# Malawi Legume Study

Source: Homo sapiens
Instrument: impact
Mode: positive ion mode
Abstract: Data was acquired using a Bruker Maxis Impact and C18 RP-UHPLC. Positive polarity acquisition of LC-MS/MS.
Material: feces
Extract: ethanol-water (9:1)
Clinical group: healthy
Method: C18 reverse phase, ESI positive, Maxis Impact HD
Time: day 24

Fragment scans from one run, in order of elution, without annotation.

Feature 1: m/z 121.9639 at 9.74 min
mz | INTENSITY
80.0512 | 6
105.0462 | 9
121.9662 | 100

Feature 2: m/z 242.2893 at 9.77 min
mz | INTENSITY
85.1014 | 30
90.9777 | 31
107.9679 | 100
118.0828 | 43
133.9757 | 24
135.9922 | 37
149.0871 | 31
160.0848 | 25
172.9780 | 45
174.9990 | 49
185.1130 | 31
202.1034 | 34
203.0898 | 24

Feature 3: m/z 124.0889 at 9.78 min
mz | INTENSITY
83.0594 | 5
96.8569 | 1
97.0386 | 1
124.0865 | 100

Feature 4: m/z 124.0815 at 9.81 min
mz | INTENSITY
107.0595 | 100

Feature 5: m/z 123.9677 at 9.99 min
mz | INTENSITY
82.0621 | 48
83.0580 | 100
84.0651 | 28

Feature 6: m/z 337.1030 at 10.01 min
mz | INTENSITY
90.9729 | 3
135.0057 | 2
151.0967 | 3
158.9621 | 2
190.9046 | 4
201.9436 | 4
203.0571 | 2
229.0463 | 3
251.1238 | 3
269.0695 | 2
270.9799 | 2
275.9537 | 3
279.1650 | 3
334.9849 | 4
335.1500 | 3
335.3056 | 2
337.1050 | 100

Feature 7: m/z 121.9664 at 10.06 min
mz | INTENSITY
121.0780 | 6
121.9653 | 100
122.0597 | 6
122.0977 | 16

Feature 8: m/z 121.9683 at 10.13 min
mz | INTENSITY
98.9481 | 4
103.9552 | 6
120.0552 | 4
121.9662 | 100

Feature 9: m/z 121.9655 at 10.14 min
mz | INTENSITY
120.9634 | 13
121.9657 | 100
122.0717 | 25
122.0946 | 11

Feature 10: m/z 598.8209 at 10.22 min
mz | INTENSITY
90.9741 | 11
158.9605 | 39
163.0006 | 8
183.0178 | 7
192.0374 | 9
200.9501 | 10
213.9883 | 9
226.9518 | 100
232.9699 | 11
275.0220 | 7
294.9430 | 16
320.8615 | 9
362.9323 | 32
363.9340 | 12
416.8852 | 7
430.9140 | 19
430.9909 | 13
504.9349 | 11
515.2026 | 7
528.8580 | 9
596.3845 | 19
596.9024 | 8

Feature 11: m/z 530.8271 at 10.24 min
mz | INTENSITY
90.9754 | 43
148.0074 | 5
158.9652 | 45
159.9719 | 4
222.9803 | 4
223.9877 | 4
226.9525 | 100
227.9545 | 6
252.8846 | 5
256.9634 | 7
294.9352 | 15
309.1693 | 7
325.0345 | 6
331.3098 | 8
333.3381 | 6
362.9332 | 5
462.0044 | 5
463.9987 | 5
465.2206 | 5
467.2119 | 4
486.9736 | 5
491.3719 | 6

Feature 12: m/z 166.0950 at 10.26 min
mz | INTENSITY
120.0764 | 4
123.0571 | 5
123.0890 | 6
124.0880 | 49
125.0654 | 12
125.0849 | 8
148.0876 | 4
149.0920 | 5
166.0982 | 100

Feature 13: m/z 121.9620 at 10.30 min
mz | INTENSITY
83.0483 | 100
102.8577 | 100

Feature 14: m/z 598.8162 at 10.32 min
mz | INTENSITY
84.8843 | 4
90.9753 | 24
120.9912 | 9
133.0831 | 4
148.0023 | 4
156.9825 | 4
158.9629 | 28
216.9252 | 4
226.9519 | 100
260.8960 | 4
294.9387 | 8
295.9473 | 4
310.9021 | 4
328.3187 | 6
331.9348 | 4
362.9307 | 38
396.9500 | 6
430.9168 | 8
473.0139 | 6
595.4924 | 6
596.3826 | 8
596.4835 | 6

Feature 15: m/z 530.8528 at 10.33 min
mz | INTENSITY
82.9431 | 4
90.9748 | 25
120.9886 | 4
135.0029 | 6
158.9644 | 41
190.0539 | 4
226.9520 | 100
259.0106 | 4
268.9908 | 6
294.9374 | 5
321.2062 | 4
329.2042 | 9
343.9795 | 4
362.9313 | 9
393.2455 | 4
395.1766 | 4
396.9879 | 5
429.2925 | 5
465.0192 | 16
479.0398 | 5
486.9717 | 4
511.4153 | 5

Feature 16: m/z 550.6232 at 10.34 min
mz | INTENSITY
98.9219 | 2
148.9265 | 2
158.9609 | 3
179.0311 | 1
216.9246 | 6
244.0481 | 2
270.2736 | 2
296.3326 | 2
298.3477 | 8
315.1460 | 2
346.9760 | 2
369.1070 | 2
372.9525 | 2
418.9500 | 3
437.2710 | 2
440.0148 | 2
481.2165 | 2
534.5823 | 2
539.9132 | 2
547.3813 | 3
549.0517 | 2
550.6298 | 100

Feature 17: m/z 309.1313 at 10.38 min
mz | INTENSITY
90.9715 | 9
123.1160 | 5
133.9739 | 9
168.0358 | 7
169.0462 | 6
174.9396 | 7
175.9549 | 9
190.9928 | 8
191.0133 | 9
195.9716 | 7
201.0066 | 6
203.0276 | 7
223.0180 | 6
243.0231 | 8
243.0809 | 13
264.2591 | 8
296.1802 | 5
307.1659 | 9
307.1964 | 7
309.1322 | 100

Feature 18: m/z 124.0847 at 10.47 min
mz | INTENSITY
83.0527 | 2
97.0752 | 1
124.0870 | 100

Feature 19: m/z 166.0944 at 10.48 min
mz | INTENSITY
83.0576 | 5
107.0595 | 10
120.0794 | 6
124.0464 | 8
124.0842 | 76
125.0849 | 11
126.1543 | 6
149.0874 | 5
166.0974 | 100

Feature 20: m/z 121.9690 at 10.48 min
mz | INTENSITY
82.0493 | 9
103.9557 | 6
121.9655 | 100

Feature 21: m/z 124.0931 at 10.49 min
mz | INTENSITY
79.0515 | 88
83.0622 | 100
86.9247 | 76
97.9447 | 44
110.8419 | 49
121.9649 | 71

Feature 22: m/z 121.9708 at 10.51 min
mz | INTENSITY
120.9868 | 4
121.9655 | 100
122.0591 | 14
122.0933 | 8

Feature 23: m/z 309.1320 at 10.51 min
mz | INTENSITY
165.0504 | 7
172.9779 | 6
175.9597 | 5
209.1070 | 5
226.9541 | 7
240.9498 | 6
241.0418 | 5
261.0988 | 7
262.8779 | 6
307.1058 | 5
309.1318 | 100

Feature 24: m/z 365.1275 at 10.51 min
mz | INTENSITY
90.9759 | 100
96.9222 | 4
124.0413 | 6
158.9642 | 94
163.0004 | 14
176.9748 | 5
184.8826 | 4
193.0834 | 4
219.2183 | 6
226.9525 | 74
234.1008 | 4
294.9446 | 4
295.0850 | 8
298.9622 | 4
319.0451 | 4
